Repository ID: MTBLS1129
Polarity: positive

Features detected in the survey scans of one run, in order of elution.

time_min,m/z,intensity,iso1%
3.89,272.936,7.8e3,-
3.89,784.580,5.7e3,-
3.90,255.945,1.2e4,-
3.90,943.503,7.8e3,-
3.90,786.260,8.9e3,124
3.90,943.715,8.7e3,-
3.90,943.308,6.4e3,32
3.90,943.909,6.0e3,-
3.90,257.975,4.2e3,-
3.91,786.426,9.9e3,87
3.91,822.442,4.3e3,-
3.92,784.936,4.2e3,-
3.93,255.942,1.1e4,-
3.93,785.424,4.3e3,-
3.93,780.553,5.2e3,-
3.94,689.768,6.9e3,-
3.94,689.566,6.7e3,-
3.94,810.187,4.0e3,-
3.95,775.317,1.5e4,47
3.95,415.167,1.3e4,21
3.96,347.161,4.7e3,-
3.96,347.156,4.1e3,-
3.97,272.933,7.6e3,-
3.97,780.557,4.1e3,78
3.99,634.834,6.1e3,55
3.99,634.584,5.0e3,105
3.99,776.314,4.4e3,-
4.00,272.936,7.3e3,-
4.00,850.703,4.6e3,-
4.01,299.137,5.0e3,-
4.01,241.979,2.1e4,-
4.01,198.939,1.6e4,-
4.01,316.053,1.5e4,-
4.01,318.876,1.1e4,-
4.01,188.917,1.1e4,-
4.01,231.907,8.9e3,-
4.01,273.955,7.8e3,-
4.01,229.142,4.3e3,-
4.03,255.942,1.1e4,-
4.05,369.141,9.3e3,-
4.06,928.493,4.4e3,-
4.06,928.342,4.5e3,-
4.06,812.434,4.4e3,-
4.06,812.190,4.2e3,70
4.07,847.456,4.4e3,-
4.07,812.309,4.4e3,-
4.07,328.608,9.1e3,28
4.07,430.294,7.4e3,29
4.07,340.115,6.9e3,43
4.07,847.109,6.8e3,-
4.07,319.601,5.8e3,-
4.07,536.232,5.4e3,-
4.07,622.225,5.4e3,-
4.08,846.942,6.5e3,92
4.08,271.124,5.4e3,-
4.08,337.251,5.3e3,-
4.08,846.785,4.9e3,121
4.09,972.999,4.3e3,-
4.10,313.153,6.5e3,-
4.10,427.266,7.2e3,28
4.11,989.348,9.5e3,179
4.11,315.133,7.7e3,-
4.11,589.296,6.1e3,37
4.11,848.296,5.9e3,-
4.11,995.671,5.4e3,192
4.11,848.725,4.3e3,-
4.11,854.145,4.3e3,-
4.12,989.676,1.8e4,-
4.12,989.512,1.7e4,109
4.12,848.442,8.1e3,-
4.12,853.863,7.0e3,-
4.12,848.584,6.8e3,-
4.12,854.004,6.7e3,-
4.12,853.722,6.3e3,-
4.12,995.842,7.4e3,101
4.13,296.115,8.0e3,26
4.14,299.109,6.5e3,-
4.15,347.159,4.3e3,-
4.15,369.143,4.1e3,-
4.16,771.076,8.7e3,128
4.16,414.299,5.6e3,28
4.16,255.945,9.2e3,-
4.17,313.154,5.3e3,-
4.17,375.231,4.3e3,-
4.19,613.301,1.2e4,-
4.20,213.146,7.2e3,-
4.20,464.278,4.4e3,-
4.21,599.285,8.8e3,34
4.21,236.999,4.7e3,-
4.21,357.136,4.3e3,-
4.21,465.186,4.2e3,-
4.21,487.145,5.3e3,31
4.22,844.436,1.6e4,-
4.22,844.233,1.5e4,-
4.22,844.634,1.3e4,-
4.22,844.833,8.8e3,-
4.22,844.032,5.7e3,-
4.22,852.020,4.9e3,-
4.22,261.107,4.7e3,-
4.22,852.225,4.1e3,-
4.23,266.170,8.7e3,-
4.23,226.178,7.2e3,-
4.24,299.137,1.1e4,20
4.25,126.993,4.4e3,-
4.26,385.310,7.4e3,-
4.26,327.164,6.2e3,32
4.27,315.131,6.0e3,-
4.27,470.134,1.5e4,23
4.27,88.021,8.3e3,-
4.27,272.933,7.0e3,-
4.27,439.162,6.6e3,-
4.27,434.158,5.7e3,-
4.27,401.182,5.6e3,-
4.27,177.955,4.4e3,-
4.28,202.216,8.8e3,-
4.30,290.073,8.1e3,-
4.30,231.907,6.2e3,-
4.30,987.742,5.6e3,112
4.30,410.264,4.5e3,-
4.31,358.258,1.2e4,22
4.31,987.990,7.1e3,-
4.31,353.229,7.8e3,-
4.31,262.110,4.8e3,-
4.32,487.136,1.1e4,57
4.32,475.170,6.6e3,25
4.33,399.121,7.7e3,47
4.34,759.285,2.2e4,39
4.34,262.236,1.3e4,-
4.34,218.148,4.3e3,-
4.37,568.224,9.4e3,42
4.37,589.232,7.1e3,-
4.37,522.239,5.5e3,-
4.37,605.204,4.7e3,36
4.37,508.260,4.4e3,-
4.38,319.243,3.1e4,20
4.38,488.520,2.5e4,-
4.38,234.626,2.5e4,27
4.38,273.149,2.4e4,31
4.38,261.640,2.4e4,5
4.38,504.491,2.3e4,-
4.38,253.636,2.2e4,-
4.38,255.137,2.2e4,27
4.38,496.274,2.1e4,65
4.38,430.671,1.9e4,-
4.38,264.144,1.8e4,29
4.38,477.300,1.7e4,76
4.38,519.227,1.7e4,-
4.38,736.915,1.6e4,82
4.38,247.147,1.6e4,42
4.38,412.759,1.6e4,-
4.38,299.137,1.4e4,20
4.38,466.315,1.4e4,-
4.38,953.598,1.2e4,62
4.38,572.243,1.2e4,44
4.38,520.233,1.1e4,21
4.38,292.122,1.1e4,30
4.38,209.131,1.1e4,-
4.38,128.061,1.0e4,-
4.38,588.216,9.6e3,-
4.38,152.061,7.9e3,-
4.38,165.069,7.6e3,-
4.38,227.140,7.5e3,-
4.38,294.611,7.4e3,-
4.38,115.053,7.2e3,-
4.38,728.929,7.0e3,69
4.38,359.176,7.0e3,39
4.38,501.217,6.9e3,41
4.38,323.619,6.8e3,-
4.38,991.549,6.4e3,58
4.38,245.644,6.3e3,-
4.38,512.247,5.9e3,42
4.38,355.260,5.6e3,-
4.38,153.068,5.3e3,-
4.38,602.234,5.0e3,-
4.38,717.942,4.8e3,-
4.38,178.076,4.8e3,-
4.38,332.653,4.4e3,-
4.38,183.116,4.3e3,-
4.38,284.133,4.3e3,-
4.38,526.257,4.2e3,-
4.38,344.156,4.2e3,-
4.38,454.291,4.0e3,-
4.38,155.084,4.0e3,-
4.38,244.645,3.1e4,40
4.38,969.567,3.1e4,58
4.38,504.764,2.7e4,10
4.38,315.125,1.1e4,44
4.38,235.125,6.7e3,-
4.38,225.158,5.9e3,-
4.38,511.744,5.5e3,45
4.38,303.615,5.5e3,-
4.38,283.113,5.1e3,-
4.38,238.143,5.0e3,-
4.38,225.619,4.7e3,-
4.38,256.151,4.7e3,-
4.38,494.306,4.2e3,-
4.39,235.637,7.3e3,-
4.39,472.310,4.3e3,-
4.39,585.271,1.0e4,39
4.40,163.073,4.3e3,-
